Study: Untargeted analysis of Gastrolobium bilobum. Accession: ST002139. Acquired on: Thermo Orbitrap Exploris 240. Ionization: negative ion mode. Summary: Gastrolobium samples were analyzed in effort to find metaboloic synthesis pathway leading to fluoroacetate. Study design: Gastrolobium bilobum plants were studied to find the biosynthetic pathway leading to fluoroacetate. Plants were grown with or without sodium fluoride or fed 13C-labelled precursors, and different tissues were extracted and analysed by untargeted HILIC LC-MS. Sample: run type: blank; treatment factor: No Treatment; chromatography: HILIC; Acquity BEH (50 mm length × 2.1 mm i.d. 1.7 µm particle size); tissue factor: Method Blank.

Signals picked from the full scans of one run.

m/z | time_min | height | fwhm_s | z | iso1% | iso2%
201.9062 | 0.02 | 4.0e4 | 7 | - | - | -
158.8467 | 0.02 | 3.1e4 | 5 | - | - | -
353.8489 | 0.02 | 3.5e4 | 6 | - | - | -
210.8676 | 0.02 | 2.9e4 | 1 | - | - | -
185.9113 | 0.02 | 2.8e4 | 1 | - | - | -
343.8939 | 0.02 | 4.6e4 | 1 | - | - | -
362.7796 | 0.02 | 3.1e4 | 5 | - | - | -
316.7392 | 0.02 | 5.6e4 | 3 | - | - | -
121.9441 | 0.02 | 3.0e4 | 1 | - | - | -
389.7984 | 0.02 | 3.0e4 | 7 | - | - | -
173.8288 | 0.03 | 4.5e4 | 6 | - | - | -
209.9192 | 0.03 | 3.4e4 | 2 | - | - | -
294.8306 | 0.03 | 3.7e4 | 1 | - | - | -
199.0066 | 0.03 | 3.1e4 | 1 | - | - | -
205.9235 | 0.03 | 2.9e4 | 2 | - | - | -
171.9318 | 0.03 | 2.6e4 | 1 | - | - | -
175.9418 | 0.03 | 3.2e4 | 6 | - | - | -
202.0557 | 0.03 | 2.8e4 | 1 | - | - | -
408.8808 | 0.04 | 3.4e4 | 5 | - | - | -
213.0154 | 0.04 | 2.8e4 | 2 | - | - | -
212.9107 | 0.04 | 5.0e4 | 2 | - | - | -
186.8977 | 0.04 | 4.5e4 | 8 | - | - | -
157.8720 | 0.04 | 3.9e4 | 2 | - | - | -
249.9223 | 0.04 | 3.7e4 | 3 | - | - | -
63.9926 | 0.04 | 3.0e4 | 7 | - | - | -
190.8884 | 0.04 | 2.7e4 | 5 | - | - | -
236.8308 | 0.04 | 2.7e4 | 2 | - | - | -
229.8743 | 0.04 | 2.6e4 | 1 | - | - | -
261.8923 | 0.04 | 4.5e4 | 2 | - | - | -
170.8332 | 0.04 | 3.8e4 | 5 | - | - | -
304.0861 | 0.04 | 4.0e4 | 2 | - | - | -
145.9498 | 0.04 | 2.8e4 | 1 | - | - | -
202.0948 | 0.04 | 6.8e4 | 1 | - | - | -
121.9440 | 0.04 | 4.0e4 | 1 | - | - | -
307.8558 | 0.04 | 3.6e4 | 8 | - | - | -
291.8802 | 0.04 | 3.5e4 | 2 | - | - | -
143.9521 | 0.04 | 3.4e4 | 8 | - | - | -
227.0594 | 0.05 | 4.8e4 | 1 | - | - | -
142.9445 | 0.05 | 2.6e4 | 1 | - | - | -
50.5200 | 0.05 | 4.8e4 | 1 | - | - | -
159.8868 | 0.05 | 4.2e4 | 4 | - | - | -
162.9868 | 0.05 | 2.9e4 | 1 | - | - | -
245.8750 | 0.05 | 2.7e4 | 6 | - | - | -
352.8812 | 0.05 | 3.3e4 | 7 | - | - | -
394.8911 | 0.05 | 2.7e4 | 2 | - | - | -
188.8877 | 0.06 | 2.6e4 | 2 | - | - | -
267.8481 | 0.06 | 3.7e4 | 8 | - | - | -
171.9317 | 0.06 | 3.1e4 | 3 | - | - | -
326.1877 | 0.06 | 3.0e4 | 4 | - | - | -
101.9809 | 0.06 | 2.8e4 | 3 | - | - | -
189.9210 | 0.06 | 2.8e4 | 5 | - | - | -
115.0037 | 0.06 | 2.8e4 | 3 | - | - | -
143.8652 | 0.07 | 3.2e4 | 4 | - | - | -
231.9164 | 0.07 | 4.7e4 | 3 | - | - | -
192.8406 | 0.08 | 2.7e4 | 6 | - | - | -
209.9189 | 0.08 | 3.5e4 | 6 | - | - | -
231.9195 | 0.08 | 2.8e4 | 1 | - | - | -
294.8307 | 0.09 | 3.0e4 | 5 | - | - | -
252.9163 | 0.09 | 2.7e4 | 1 | - | - | -
210.8674 | 0.09 | 2.6e4 | 4 | - | - | -
135.9711 | 0.09 | 3.2e4 | 5 | - | - | -
202.0910 | 0.09 | 3.0e4 | 2 | - | - | -
277.0668 | 0.10 | 2.6e4 | 5 | - | - | -
101.9809 | 0.11 | 3.1e4 | 2 | - | - | -
304.0861 | 0.11 | 2.7e4 | 4 | - | - | -
146.0347 | 0.13 | 3.5e4 | 3 | - | - | -
227.0604 | 0.13 | 3.6e4 | 2 | - | - | -
353.8492 | 0.13 | 2.9e4 | 2 | - | - | -
195.8109 | 0.14 | 8.9e4 | 1 | - | - | -
182.8967 | 0.14 | 8.6e4 | 1 | - | - | -
226.9785 | 0.14 | 6.2e4 | 1 | - | - | -
472.8331 | 0.14 | 2.8e4 | 1 | - | - | -
325.8622 | 0.14 | 1.0e5 | 1 | - | - | -
136.9098 | 0.14 | 9.0e4 | 1 | - | - | -
119.9470 | 0.14 | 7.8e4 | 1 | - | - | -
340.8363 | 0.14 | 6.9e4 | 1 | - | - | -
410.8648 | 0.14 | 5.2e4 | 1 | - | - | -
394.8909 | 0.14 | 4.8e4 | 1 | - | - | -
209.8339 | 0.14 | 4.8e4 | 1 | - | - | -
327.8593 | 0.14 | 3.9e4 | 1 | - | - | -
126.8810 | 0.14 | 3.5e4 | 2 | - | - | -
260.9164 | 0.14 | 3.4e4 | 1 | - | - | -
170.8333 | 0.14 | 3.2e4 | 3 | - | - | -
338.8595 | 0.14 | 3.2e4 | 1 | - | - | -
388.8414 | 0.14 | 3.1e4 | 1 | - | - | -
251.0204 | 0.14 | 3.0e4 | 2 | - | - | -
386.8413 | 0.14 | 2.0e5 | 1 | - | - | -
326.9033 | 0.14 | 1.6e5 | 1 | - | - | -
205.8397 | 0.14 | 1.5e5 | 1 | - | - | -
207.8367 | 0.14 | 1.3e5 | 1 | - | - | -
336.8588 | 0.14 | 1.1e5 | 1 | - | - | -
229.8743 | 0.14 | 3.6e4 | 4 | - | - | -
79.0176 | 0.14 | 3.5e4 | 1 | - | - | -
417.8546 | 0.14 | 3.2e4 | 8 | - | - | -
250.8843 | 0.14 | 2.9e4 | 1 | - | - | -
332.9219 | 0.14 | 2.7e4 | 1 | - | - | -
162.9780 | 0.14 | 2.6e4 | 1 | - | - | -
174.9261 | 0.15 | 1.3e5 | 1 | - | - | -
264.9344 | 0.15 | 7.1e4 | 1 | - | - | -
147.9470 | 0.15 | 6.4e4 | 1 | - | - | -
